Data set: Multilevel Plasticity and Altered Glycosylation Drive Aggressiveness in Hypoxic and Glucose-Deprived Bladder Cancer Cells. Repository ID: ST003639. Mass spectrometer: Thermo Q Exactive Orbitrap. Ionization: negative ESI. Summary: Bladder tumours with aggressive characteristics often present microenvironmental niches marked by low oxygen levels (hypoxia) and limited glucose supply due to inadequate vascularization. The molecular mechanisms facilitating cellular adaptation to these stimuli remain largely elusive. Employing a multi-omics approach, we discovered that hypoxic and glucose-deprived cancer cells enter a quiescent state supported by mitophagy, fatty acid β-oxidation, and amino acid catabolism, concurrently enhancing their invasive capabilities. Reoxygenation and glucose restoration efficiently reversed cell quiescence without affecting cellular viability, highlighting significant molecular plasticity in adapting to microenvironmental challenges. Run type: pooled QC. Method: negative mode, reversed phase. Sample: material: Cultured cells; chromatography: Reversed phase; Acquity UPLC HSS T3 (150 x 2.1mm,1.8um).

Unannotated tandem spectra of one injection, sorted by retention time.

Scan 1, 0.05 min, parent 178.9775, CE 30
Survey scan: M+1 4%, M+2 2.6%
90.997[68.8],104.927[3.2],134.987[100.0],178.978[11.3]

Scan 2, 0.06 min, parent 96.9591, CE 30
78.958[11.1],79.956[4.8],96.959[100.0]

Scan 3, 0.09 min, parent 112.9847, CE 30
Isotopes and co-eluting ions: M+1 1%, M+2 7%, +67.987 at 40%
68.995[100.0],112.985[3.3]

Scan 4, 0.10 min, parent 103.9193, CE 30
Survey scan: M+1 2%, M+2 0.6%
67.344[1.7],69.767[1.8],82.317[2.3],87.924[3.9],91.932[1.6]
103.919[100.0]

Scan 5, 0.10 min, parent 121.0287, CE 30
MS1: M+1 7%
70.428[1.9],85.929[2.9],88.484[2.4],93.034[6.1],115.258[2.2]
121.029[100.0]

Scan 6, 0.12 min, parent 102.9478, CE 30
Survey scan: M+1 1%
57.033[19.1],87.924[100.0]

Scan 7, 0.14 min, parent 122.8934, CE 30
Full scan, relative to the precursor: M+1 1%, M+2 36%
78.997[100.0],87.924[52.0],94.992[43.0],95.013[17.8],105.935[18.8]
122.893[83.4]

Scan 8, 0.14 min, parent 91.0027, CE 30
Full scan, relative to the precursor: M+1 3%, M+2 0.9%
54.898[77.8],59.649[89.1],60.973[83.4],61.677[98.4],87.398[100.0]

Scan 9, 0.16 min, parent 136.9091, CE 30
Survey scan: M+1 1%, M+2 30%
82.104[3.0],92.919[100.0],93.034[31.7],108.021[5.1]

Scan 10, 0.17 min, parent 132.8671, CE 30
53.106[2.8],103.919[5.6],132.867[100.0]

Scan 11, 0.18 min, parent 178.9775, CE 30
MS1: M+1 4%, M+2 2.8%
90.997[74.3],104.927[2.9],134.987[100.0],178.977[11.8]

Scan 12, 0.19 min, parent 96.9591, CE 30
78.958[11.5],79.956[5.3],96.959[100.0]

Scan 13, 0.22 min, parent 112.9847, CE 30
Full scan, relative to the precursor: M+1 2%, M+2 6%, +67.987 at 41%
68.995[100.0],112.985[3.8]

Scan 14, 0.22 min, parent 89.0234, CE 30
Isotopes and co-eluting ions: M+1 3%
71.013[3.1],75.412[2.4],76.310[2.3],87.008[2.9],89.023[100.0]

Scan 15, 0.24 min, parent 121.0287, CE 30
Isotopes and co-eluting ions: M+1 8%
63.080[2.8],85.929[2.5],93.033[6.4],119.109[3.0],121.029[100.0]

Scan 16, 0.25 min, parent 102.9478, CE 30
57.033[36.3],59.013[31.2],61.921[18.0],87.924[100.0]

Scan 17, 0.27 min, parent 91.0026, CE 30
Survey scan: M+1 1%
54.428[100.0]

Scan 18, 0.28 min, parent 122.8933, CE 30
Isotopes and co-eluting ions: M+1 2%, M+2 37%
53.082[8.1],78.997[99.9],80.948[8.9],87.924[56.7],94.992[52.0]
95.013[25.1],105.935[12.8],122.893[100.0]

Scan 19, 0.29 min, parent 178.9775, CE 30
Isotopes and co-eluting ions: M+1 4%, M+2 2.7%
90.997[61.1],104.927[4.7],134.987[100.0],178.977[9.6]

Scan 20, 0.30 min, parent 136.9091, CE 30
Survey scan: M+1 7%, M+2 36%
67.027[2.8],76.962[3.2],87.924[4.2],92.919[100.0],93.034[22.1]
107.938[4.1],108.021[4.2],120.062[3.9]

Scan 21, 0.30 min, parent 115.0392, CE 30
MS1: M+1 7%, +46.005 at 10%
50.907[4.6],59.013[13.5],71.049[100.0],81.009[4.9],86.993[7.1]
94.910[5.4],97.029[8.1],102.988[6.8],115.039[33.0]

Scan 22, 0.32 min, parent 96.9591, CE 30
78.958[10.5],79.956[5.3],96.959[100.0]

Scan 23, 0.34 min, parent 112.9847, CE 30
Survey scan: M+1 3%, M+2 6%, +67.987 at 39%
68.995[100.0],112.985[3.2]

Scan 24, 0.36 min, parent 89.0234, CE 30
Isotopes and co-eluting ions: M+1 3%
89.023[100.0]

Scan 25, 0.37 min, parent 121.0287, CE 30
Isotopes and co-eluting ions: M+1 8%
55.965[2.6],58.754[2.5],62.500[2.4],93.033[7.1],119.462[3.1]
121.029[100.0]

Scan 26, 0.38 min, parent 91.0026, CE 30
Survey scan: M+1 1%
56.890[85.1],63.687[89.3],66.165[100.0],68.711[94.6],78.487[86.9]

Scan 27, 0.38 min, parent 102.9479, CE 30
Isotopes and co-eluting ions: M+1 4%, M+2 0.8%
57.033[22.4],59.013[24.7],87.924[100.0]

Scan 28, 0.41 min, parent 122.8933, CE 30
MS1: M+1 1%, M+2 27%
64.064[7.1],65.053[7.6],78.997[100.0],87.924[50.9],94.980[9.1]
94.992[44.4],95.013[24.7],105.935[12.7],122.893[71.0]

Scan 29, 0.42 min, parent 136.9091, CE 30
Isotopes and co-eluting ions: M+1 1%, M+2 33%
69.091[3.0],92.919[100.0],93.034[29.7],108.021[6.7]

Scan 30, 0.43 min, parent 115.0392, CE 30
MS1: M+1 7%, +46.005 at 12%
59.013[29.2],71.013[6.0],71.049[100.0],97.028[8.6],102.988[11.3]
115.039[37.8]

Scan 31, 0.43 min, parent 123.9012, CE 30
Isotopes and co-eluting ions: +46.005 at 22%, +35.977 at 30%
78.997[22.9],87.924[100.0],94.992[10.1],105.935[40.1],123.901[10.0]

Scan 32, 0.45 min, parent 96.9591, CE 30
78.958[11.0],79.956[5.1],96.959[100.0]

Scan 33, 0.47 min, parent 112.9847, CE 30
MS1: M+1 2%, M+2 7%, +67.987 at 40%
68.995[100.0],112.985[2.7]

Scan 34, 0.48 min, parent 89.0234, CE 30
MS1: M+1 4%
52.445[2.4],59.013[2.6],70.372[2.2],89.023[100.0]

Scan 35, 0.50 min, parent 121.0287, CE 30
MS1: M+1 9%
51.929[1.5],93.033[3.6],109.885[1.7],121.029[100.0]

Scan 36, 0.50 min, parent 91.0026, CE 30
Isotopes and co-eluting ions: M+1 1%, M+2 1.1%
50.555[75.8],54.124[81.9],58.141[93.1],59.795[100.0],75.712[99.4]

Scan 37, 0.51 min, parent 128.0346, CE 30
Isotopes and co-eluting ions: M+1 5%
82.029[3.3],83.049[3.7],97.090[2.6],128.035[100.0]

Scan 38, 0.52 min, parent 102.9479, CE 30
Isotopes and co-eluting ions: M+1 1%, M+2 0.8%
59.013[28.9],78.999[16.7],87.924[100.0]

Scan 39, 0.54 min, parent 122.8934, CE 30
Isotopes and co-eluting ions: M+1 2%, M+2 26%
78.997[85.8],87.924[50.9],94.992[25.2],95.013[23.7],106.899[9.6]
122.893[100.0]

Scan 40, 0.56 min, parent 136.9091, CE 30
55.042[3.0],87.924[5.7],92.919[100.0],93.033[34.8],108.021[5.0]
